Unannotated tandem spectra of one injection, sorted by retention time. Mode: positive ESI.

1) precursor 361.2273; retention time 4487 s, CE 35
- 149.119;54
- 173.095;21
- 189.117;27
- 191.136;33
- 195.086;66
- 207.095;134
- 273.188;142
- 277.260;24
- 283.225;45
- 297.303;22
- 301.253;442
- 315.322;26
- 325.223;89
- 343.209;999

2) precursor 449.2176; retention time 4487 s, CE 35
- 245.211;83
- 259.224;26
- 311.241;27
- 321.244;28
- 325.166;27
- 327.290;39
- 329.332;110
- 331.280;45
- 335.215;39
- 339.256;49
- 353.341;26
- 363.212;30
- 371.271;137
- 381.238;108
- 389.191;69
- 399.323;405
- 413.373;58
- 431.235;999

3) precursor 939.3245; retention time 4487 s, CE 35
- 354.438;421
- 447.527;210
- 450.860;228
- 623.345;193
- 631.451;298
- 681.205;193
- 729.514;281
- 773.637;526
- 784.489;251
- 790.158;228
- 819.349;246
- 863.520;123
- 894.842;211
- 921.019;999

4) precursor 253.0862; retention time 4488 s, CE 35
- 128.995;86
- 150.981;999
- 167.022;30
- 179.095;43
- 185.045;43
- 197.157;78
- 211.061;32
- 225.140;98
- 235.131;65
- 238.130;182

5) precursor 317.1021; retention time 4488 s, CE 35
- 231.135;94
- 233.072;999
- 234.055;154

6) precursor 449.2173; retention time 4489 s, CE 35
- 155.052;24
- 245.159;86
- 259.248;31
- 311.247;29
- 327.316;34
- 329.237;74
- 331.308;45
- 335.264;37
- 339.215;58
- 353.299;43
- 363.281;30
- 371.191;133
- 381.204;105
- 389.325;63
- 395.334;27
- 399.305;387
- 413.286;72
- 431.250;999

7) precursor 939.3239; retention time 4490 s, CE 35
- 545.183;230
- 577.100;172
- 577.990;186
- 644.659;573
- 678.840;258
- 679.479;186
- 769.620;257
- 782.480;215
- 809.388;272
- 811.566;129
- 879.414;172
- 920.426;999
- 921.360;344

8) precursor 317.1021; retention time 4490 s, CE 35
- 231.213;89
- 232.945;999
- 234.032;124

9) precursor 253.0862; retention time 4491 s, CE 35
- 128.921;90
- 150.933;999
- 152.037;20
- 167.112;36
- 179.047;25
- 185.086;45
- 197.127;65
- 207.155;31
- 225.071;100
- 235.160;57
- 238.053;173

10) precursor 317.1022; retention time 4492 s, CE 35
- 231.125;97
- 233.107;999
- 234.027;178

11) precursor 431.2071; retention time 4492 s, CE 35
- 189.027;77
- 311.262;65
- 313.353;117
- 325.331;116
- 327.241;65
- 335.152;64
- 341.157;67
- 343.347;78
- 353.268;484
- 355.309;148
- 369.235;98
- 371.212;279
- 373.347;122
- 381.394;302
- 385.373;141
- 395.281;217
- 399.181;132
- 413.199;999

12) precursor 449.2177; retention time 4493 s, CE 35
- 245.223;106
- 246.200;71
- 328.234;43
- 329.318;124
- 330.314;60
- 340.244;49
- 354.255;40
- 371.275;118
- 372.308;122
- 381.272;95
- 382.278;82
- 389.226;94
- 399.257;348
- 400.186;377
- 413.133;65
- 414.420;83
- 431.242;942
- 432.324;999

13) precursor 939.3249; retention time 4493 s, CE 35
- 623.766;309
- 669.506;461
- 675.616;500
- 810.518;999
- 878.485;499
- 896.424;461
- 911.509;540
- 921.392;845
- 924.319;692

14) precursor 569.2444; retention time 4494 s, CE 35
- 217.016;41
- 259.187;155
- 277.235;61
- 291.209;60
- 293.249;45
- 299.107;37
- 319.207;119
- 335.339;69
- 388.720;55
- 389.348;411
- 421.221;189
- 447.301;45
- 465.305;167
- 475.358;41
- 493.221;999
- 523.235;36
- 550.527;111
- 551.305;673

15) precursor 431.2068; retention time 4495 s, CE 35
- 189.155;120
- 311.268;64
- 313.356;122
- 321.252;73
- 325.289;153
- 327.332;107
- 335.225;74
- 341.244;67
- 353.314;534
- 355.394;114
- 369.214;99
- 371.322;381
- 373.329;156
- 381.254;415
- 385.320;113
- 395.243;239
- 399.273;139
- 413.199;999

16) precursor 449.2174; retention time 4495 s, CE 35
- 245.206;120
- 246.149;55
- 329.244;108
- 330.304;116
- 339.148;71
- 340.240;57
- 371.221;98
- 372.324;131
- 381.254;100
- 382.347;87
- 389.354;75
- 390.245;65
- 399.311;425
- 400.326;317
- 413.422;53
- 414.269;71
- 431.237;830
- 432.214;999

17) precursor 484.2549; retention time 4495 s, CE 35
- 163.145;332
- 303.237;499
- 341.213;373
- 352.401;999
- 382.296;456
- 415.463;415
- 424.071;582
- 427.952;415
- 431.478;508
- 435.127;457
- 438.268;954
- 440.402;708
- 455.383;539
- 465.697;416
- 467.331;853
- 475.963;748

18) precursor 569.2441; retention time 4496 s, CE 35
- 217.015;43
- 259.210;185
- 277.163;62
- 291.296;58
- 293.262;39
- 299.177;40
- 319.275;133
- 335.288;68
- 371.381;30
- 389.290;472
- 421.303;227
- 447.392;44
- 465.393;182
- 475.369;51
- 492.517;159
- 493.292;999
- 550.348;99
- 551.324;732

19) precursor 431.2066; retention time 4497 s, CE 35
- 189.078;85
- 311.278;67
- 313.309;142
- 325.187;133
- 327.265;93
- 339.285;74
- 343.243;86
- 353.240;510
- 355.330;144
- 369.244;128
- 371.307;351
- 373.251;142
- 381.262;412
- 385.350;138
- 395.263;273
- 399.331;121
- 403.307;71
- 413.284;999

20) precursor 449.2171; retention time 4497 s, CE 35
- 245.169;83
- 246.165;64
- 329.314;85
- 330.240;70
- 331.279;38
- 340.269;42
- 371.185;100
- 372.251;163
- 381.249;74
- 382.278;80
- 389.426;64
- 390.351;41
- 399.259;348
- 400.327;376
- 413.259;52
- 414.297;81
- 431.213;787
- 432.275;999

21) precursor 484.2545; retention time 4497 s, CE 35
- 241.210;481
- 303.074;674
- 353.219;347
- 360.201;348
- 379.947;643
- 395.394;482
- 400.471;482
- 401.157;564
- 417.032;295
- 418.800;508
- 420.320;512
- 424.176;510
- 449.193;296
- 455.287;455
- 463.265;403
- 465.430;778
- 466.325;639
- 475.321;999

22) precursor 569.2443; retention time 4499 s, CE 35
- 259.193;156
- 277.273;50
- 291.263;64
- 293.292;37
- 299.221;34
- 319.307;123
- 335.260;66
- 389.241;435
- 421.351;176
- 429.398;28
- 447.322;42
- 465.195;188
- 475.305;38
- 492.413;115
- 493.269;999
- 523.274;29
- 550.472;111
- 551.327;679

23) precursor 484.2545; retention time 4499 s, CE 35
- 292.290;480
- 299.276;839
- 380.132;600
- 403.437;320
- 412.220;480
- 424.327;405
- 442.810;480
- 444.539;479
- 446.314;400
- 456.320;721
- 465.904;999
- 467.312;600

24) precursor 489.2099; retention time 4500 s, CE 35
- 335.221;32
- 351.092;49
- 353.321;25
- 369.244;113
- 371.387;25
- 399.308;118
- 429.257;578
- 471.257;999

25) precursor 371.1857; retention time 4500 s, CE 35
- 147.061;175
- 162.905;273
- 205.079;143
- 209.092;164
- 223.096;373
- 237.201;141
- 251.138;129
- 265.222;140
- 283.238;127
- 293.147;277
- 294.283;406
- 311.328;428
- 321.295;215
- 325.158;144
- 335.265;150
- 339.256;205
- 343.201;182
- 353.290;999

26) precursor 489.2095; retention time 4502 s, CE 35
- 335.215;21
- 351.143;57
- 369.229;59
- 399.244;84
- 429.318;544
- 457.159;28
- 471.269;999

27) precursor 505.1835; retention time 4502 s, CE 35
- 259.112;104
- 271.210;94
- 275.189;142
- 287.357;94
- 301.079;359
- 321.226;179
- 325.219;104
- 326.190;113
- 353.869;113
- 387.296;103
- 428.506;94
- 439.745;294
- 445.523;142
- 447.401;113
- 457.304;113
- 473.220;999
- 477.567;144
- 487.342;596

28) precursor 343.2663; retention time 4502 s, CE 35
- 257.279;90
- 297.256;26
- 307.312;38
- 325.297;999

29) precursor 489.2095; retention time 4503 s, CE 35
- 335.283;41
- 351.253;26
- 353.320;22
- 369.350;53
- 399.157;122
- 405.346;26
- 423.820;22
- 429.314;564
- 471.284;999

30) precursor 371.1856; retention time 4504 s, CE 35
- 147.099;287
- 163.031;498
- 205.101;169
- 209.178;318
- 223.129;494
- 226.998;205
- 251.138;178
- 265.216;213
- 283.271;240
- 293.151;487
- 294.268;536
- 311.268;799
- 321.216;422
- 335.357;292
- 339.222;319
- 343.149;194
- 352.809;400
- 353.426;999

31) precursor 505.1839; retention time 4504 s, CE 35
- 203.873;124
- 297.105;152
- 301.146;843
- 360.358;180
- 387.223;138
- 391.214;110
- 405.137;180
- 427.291;304
- 445.371;166
- 447.163;194
- 455.367;235
- 458.469;207
- 473.262;166
- 475.446;235
- 486.105;125
- 487.173;999
- 490.235;171
- 495.953;207

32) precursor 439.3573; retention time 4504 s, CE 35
- 160.993;31
- 191.181;999
- 201.067;108
- 203.216;389
- 205.144;61
- 215.184;66
- 217.215;82
- 223.072;37
- 231.255;71
- 245.297;57
- 247.234;91
- 249.200;135
- 373.979;30
- 393.407;277
- 403.326;77
- 407.325;97
- 421.202;290
- 429.670;62

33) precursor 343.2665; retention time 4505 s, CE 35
- 257.229;79
- 307.268;34
- 325.291;999

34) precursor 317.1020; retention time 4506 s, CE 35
- 231.087;102
- 232.240;120
- 233.021;999

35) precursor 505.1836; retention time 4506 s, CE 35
- 238.025;188
- 277.276;110
- 287.167;87
- 301.255;626
- 309.203;86
- 313.011;195
- 383.146;126
- 385.433;102
- 390.319;196
- 411.277;80
- 440.260;423
- 459.197;149
- 473.116;345
- 475.396;204
- 486.461;298
- 487.354;999
- 490.054;87
- 495.298;79

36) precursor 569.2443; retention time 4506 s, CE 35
- 259.187;125
- 277.225;50
- 279.213;36
- 291.133;43
- 293.324;46
- 319.323;91
- 335.321;42
- 389.196;349
- 390.331;89
- 421.377;114
- 465.216;134
- 466.331;42
- 475.231;37
- 493.234;999
- 494.206;290
- 523.299;40
- 551.320;758
- 552.308;217

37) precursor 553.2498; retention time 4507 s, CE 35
- 404.258;83
- 405.241;999
- 423.112;100
- 477.301;101
- 534.481;21
- 535.433;53

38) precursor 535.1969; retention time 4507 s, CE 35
- 323.244;129
- 335.167;49
- 341.314;68
- 353.228;35
- 377.340;37
- 387.318;180
- 391.328;24
- 405.407;213
- 471.411;33
- 489.255;55
- 490.300;25
- 491.254;54
- 503.230;224
- 516.674;259
- 517.346;999

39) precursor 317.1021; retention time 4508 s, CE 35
- 231.086;95
- 232.261;121
- 233.029;999

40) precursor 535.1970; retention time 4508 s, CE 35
- 305.108;37
- 323.151;138
- 327.323;24
- 335.305;38
- 341.254;79
- 353.292;49
- 387.358;131
- 391.339;42
- 405.353;183
- 471.383;41
- 475.432;38
- 476.268;44
- 489.225;72
- 491.214;72
- 503.286;123
- 516.252;89
- 517.307;999
- 520.080;28

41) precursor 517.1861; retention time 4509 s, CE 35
- 176.983;700
- 199.068;80
- 231.105;53
- 287.205;46
- 291.139;423
- 297.321;42
- 321.221;41
- 323.158;796
- 348.035;53
- 354.956;213
- 359.439;42
- 387.208;67
- 393.455;51
- 471.149;37
- 482.012;59
- 485.173;999
- 498.428;86
- 499.587;89

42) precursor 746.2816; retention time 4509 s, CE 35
- 269.114;145
- 271.120;129
- 316.018;147
- 331.162;185
- 443.783;146
- 477.393;235
- 493.184;299
- 541.770;243
- 544.403;428
- 580.572;142
- 583.583;148
- 601.845;267
- 603.334;194
- 627.351;178
- 630.305;154
- 669.892;218
- 685.704;121
- 727.546;999

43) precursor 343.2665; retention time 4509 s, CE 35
- 257.240;83
- 307.226;32
- 325.291;999

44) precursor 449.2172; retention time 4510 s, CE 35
- 154.955;27
- 245.166;95
- 259.280;30
- 311.219;30
- 325.253;26
- 327.290;40
- 329.261;116
- 331.259;46
- 339.097;50
- 353.162;33
- 363.226;38
- 371.248;144
- 381.231;122
- 389.285;69
- 399.300;485
- 413.352;69
- 417.259;26
- 431.273;999

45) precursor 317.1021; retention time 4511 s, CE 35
- 231.052;103
- 232.149;98
- 233.058;999

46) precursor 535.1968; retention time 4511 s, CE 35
- 176.895;21
- 323.210;125
- 339.136;30
- 341.109;59
- 353.273;54
- 373.231;45
- 387.303;154
- 391.368;39
- 405.252;206
- 471.432;45
- 475.546;44
- 476.164;51
- 489.219;64
- 490.242;25
- 491.188;45
- 503.403;133
- 516.420;43
- 517.409;999

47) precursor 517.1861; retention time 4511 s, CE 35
- 160.958;27
- 177.002;709
- 199.148;46
- 271.185;47
- 291.191;621
- 323.146;999
- 354.995;156
- 387.153;23
- 393.409;54
- 453.311;53
- 471.337;49
- 485.261;796
- 499.248;115
- 508.481;30

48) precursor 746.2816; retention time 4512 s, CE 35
- 309.103;449
- 354.410;318
- 377.278;475
- 517.223;502
- 570.440;344
- 586.604;451
- 588.157;639
- 593.813;323
- 598.318;328
- 602.866;502
- 617.030;687
- 641.001;489
- 644.254;748
- 683.452;344
- 699.942;423
- 723.308;501
- 726.979;580
- 727.741;999

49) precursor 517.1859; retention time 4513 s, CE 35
- 148.964;22
- 161.090;41
- 177.016;627
- 231.087;28
- 263.256;38
- 271.218;46
- 291.160;598
- 295.136;21
- 323.238;987
- 335.180;33
- 355.041;128
- 367.401;20
- 387.415;36
- 457.481;32
- 471.274;54
- 485.270;999

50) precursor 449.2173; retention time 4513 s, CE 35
- 245.097;89
- 259.129;30
- 321.322;30
- 327.183;38
- 329.294;94
- 331.240;43
- 335.247;45
- 339.209;49
- 341.189;37
- 353.382;32
- 363.245;34
- 371.232;144
- 381.178;122
- 389.268;58
- 399.285;472
- 413.247;67
- 417.268;27
- 431.330;999

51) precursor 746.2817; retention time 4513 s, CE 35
- 356.220;251
- 399.987;412
- 451.382;309
- 489.155;235
- 534.589;310
- 575.826;265
- 585.228;295
- 592.892;265
- 597.365;485
- 615.426;398
- 625.485;242
- 673.395;398
- 681.269;455
- 700.986;239
- 723.255;326
- 726.934;999
- 727.667;632
- 728.422;295

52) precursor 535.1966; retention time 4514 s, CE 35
- 177.168;28
- 323.188;105
- 341.233;56
- 353.242;83
- 373.099;68
- 374.095;38
- 387.309;154
- 388.312;41
- 391.276;44
- 405.356;235
- 406.314;61
- 471.394;41
- 490.189;52
- 492.192;40
- 503.332;145
- 504.383;34
- 517.321;999
- 518.426;305

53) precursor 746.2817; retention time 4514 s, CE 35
- 323.292;283
- 324.305;376
- 535.915;225
- 552.380;744
- 585.456;349
- 587.523;262
- 599.289;633
- 600.481;436
- 603.716;349
- 604.812;284
- 625.161;373
- 660.578;240
- 669.044;240
- 674.665;242
- 675.293;284
- 701.438;240
- 728.452;611
- 729.538;999

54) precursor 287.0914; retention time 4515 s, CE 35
- 202.947;999

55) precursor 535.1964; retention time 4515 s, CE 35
- 163.068;36
- 305.188;41
- 323.221;141
- 341.316;82
- 353.296;57
- 373.088;77
- 374.167;51
- 387.338;142
- 391.353;38
- 405.289;155
- 406.290;49
- 477.327;41
- 489.321;39
- 492.267;52
- 503.318;137
- 504.322;46
- 517.367;999
- 518.444;361

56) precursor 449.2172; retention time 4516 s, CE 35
- 245.245;53
- 299.334;26
- 329.332;92
- 331.298;32
- 339.074;44
- 341.208;27
- 343.274;23
- 351.358;36
- 353.219;44
- 357.264;27
- 371.308;124
- 381.302;100
- 389.372;56
- 395.349;28
- 399.347;343
- 403.467;26
- 413.071;35
- 431.303;999

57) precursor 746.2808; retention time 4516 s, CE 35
- 395.328;307
- 452.473;289
- 459.325;187
- 470.500;255
- 484.388;408
- 517.146;272
- 528.375;306
- 539.317;211
- 581.449;188
- 584.922;273
- 598.154;160
- 649.746;187
- 685.579;390
- 711.091;170
- 715.739;190
- 724.248;362
- 728.418;999
- 729.341;442

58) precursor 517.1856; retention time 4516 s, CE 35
- 161.019;104
- 176.954;842
- 178.035;318
- 187.205;42
- 233.009;53
- 291.159;421
- 292.183;421
- 323.164;780
- 324.193;672
- 355.091;130
- 356.180;99
- 387.273;101
- 453.392;51
- 454.320;39
- 485.436;342
- 486.363;999
- 499.218;71
- 500.241;95

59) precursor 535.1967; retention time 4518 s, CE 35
- 162.886;65
- 177.046;63
- 323.254;141
- 341.130;70
- 353.240;93
- 374.255;86
- 387.300;177
- 391.249;58
- 405.323;277
- 406.364;82
- 471.258;56
- 477.329;55
- 490.187;70
- 492.101;64
- 503.396;214
- 504.290;64
- 517.329;999
- 518.391;482

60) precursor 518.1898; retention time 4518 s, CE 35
- 160.981;32
- 163.031;42
- 177.058;632
- 178.128;207
- 264.133;26
- 291.089;205
- 292.149;274
- 323.131;437
- 324.185;608
- 341.300;28
- 355.765;195
- 369.260;26
- 394.252;41
- 485.512;163
- 486.273;999
- 499.501;94
- 500.541;45
- 503.458;27

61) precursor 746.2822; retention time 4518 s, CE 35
- 281.789;193
- 393.370;261
- 398.997;341
- 495.857;215
- 517.786;193
- 539.418;441
- 547.437;182
- 562.394;227
- 573.494;197
- 603.427;182
- 701.403;317
- 702.588;431
- 706.896;206
- 710.549;408
- 724.414;172
- 728.545;999
- 729.424;459
- 737.254;219

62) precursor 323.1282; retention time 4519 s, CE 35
- 160.949;106
- 199.050;40
- 247.023;57
- 263.218;24
- 277.220;37
- 291.109;999
- 295.110;119
- 305.277;22

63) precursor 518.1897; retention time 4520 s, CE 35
- 160.869;29
- 161.819;31
- 177.071;554
- 178.073;282
- 200.180;29
- 231.078;30
- 291.244;250
- 292.186;337
- 323.151;553
- 324.250;698
- 355.059;118
- 356.033;118
- 394.311;32
- 485.410;114
- 486.313;999
- 499.240;35
- 500.155;51
- 504.305;25

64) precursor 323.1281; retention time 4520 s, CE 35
- 161.031;102
- 199.089;29
- 247.054;58
- 263.173;24
- 277.197;36
- 291.117;999
- 295.196;127
- 305.347;21

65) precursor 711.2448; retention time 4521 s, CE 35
- 198.978;32
- 231.030;58
- 259.093;48
- 271.174;47
- 291.178;999
- 297.127;26
- 323.159;584
- 337.219;28
- 355.079;130
- 393.237;24
- 485.288;83
- 516.547;95
- 517.156;786
- 625.397;27
- 666.888;24
- 691.762;31
- 692.773;73
- 693.502;26

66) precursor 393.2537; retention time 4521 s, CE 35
- 277.275;23
- 343.216;108
- 361.259;999
- 375.405;183

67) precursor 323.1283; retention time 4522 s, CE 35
- 160.967;107
- 177.013;22
- 199.093;40
- 247.099;64
- 263.155;26
- 277.243;36
- 291.142;999
- 295.199;118
- 305.254;25

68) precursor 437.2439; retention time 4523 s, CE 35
- 255.216;82
- 257.117;23
- 289.225;24
- 293.245;24
- 307.244;74
- 341.349;60
- 349.215;36
- 367.265;32
- 377.374;20
- 387.229;79
- 391.202;88
- 405.230;999
- 419.181;161

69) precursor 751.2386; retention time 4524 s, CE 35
- 395.188;52
- 557.263;999
- 707.387;345

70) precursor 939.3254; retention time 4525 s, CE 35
- 577.376;368
- 771.212;839
- 791.422;526
- 800.102;999
- 807.534;578
- 808.390;421
- 907.370;630
- 921.261;474

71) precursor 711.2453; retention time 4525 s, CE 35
- 231.045;81
- 259.043;135
- 277.237;69
- 291.180;959
- 323.129;802
- 355.199;161
- 393.287;47
- 431.270;40
- 485.275;114
- 517.143;999
- 536.328;35
- 568.118;65
- 617.788;42
- 656.743;52
- 681.348;29
- 692.216;78
- 693.422;120
- 695.193;33

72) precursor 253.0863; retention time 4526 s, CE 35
- 128.953;85
- 150.911;999
- 152.025;22
- 169.195;28
- 179.158;44
- 185.003;38
- 193.030;25
- 197.117;52
- 207.058;20
- 211.184;28
- 217.099;39
- 225.148;118
- 235.098;181
- 238.108;166
- 239.033;44

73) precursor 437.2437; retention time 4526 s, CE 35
- 255.139;73
- 267.152;24
- 289.189;25
- 293.333;22
- 307.253;83
- 341.265;58
- 349.263;31
- 367.277;27
- 377.303;33
- 387.269;86
- 391.354;60
- 405.197;999
- 419.386;140

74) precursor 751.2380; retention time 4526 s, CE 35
- 395.178;53
- 557.263;999
- 707.392;341

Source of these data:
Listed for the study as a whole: Petroselinum crispum, blank sample
MS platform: LTQ-FT (Thermo Fisher Scientific)
Sample: treatment: cultivation shelf grown, 15N labeled; tissue: root; cultivar: Paramount; organism: Petroselinum crispum
Data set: LC-MS analysis of parsley
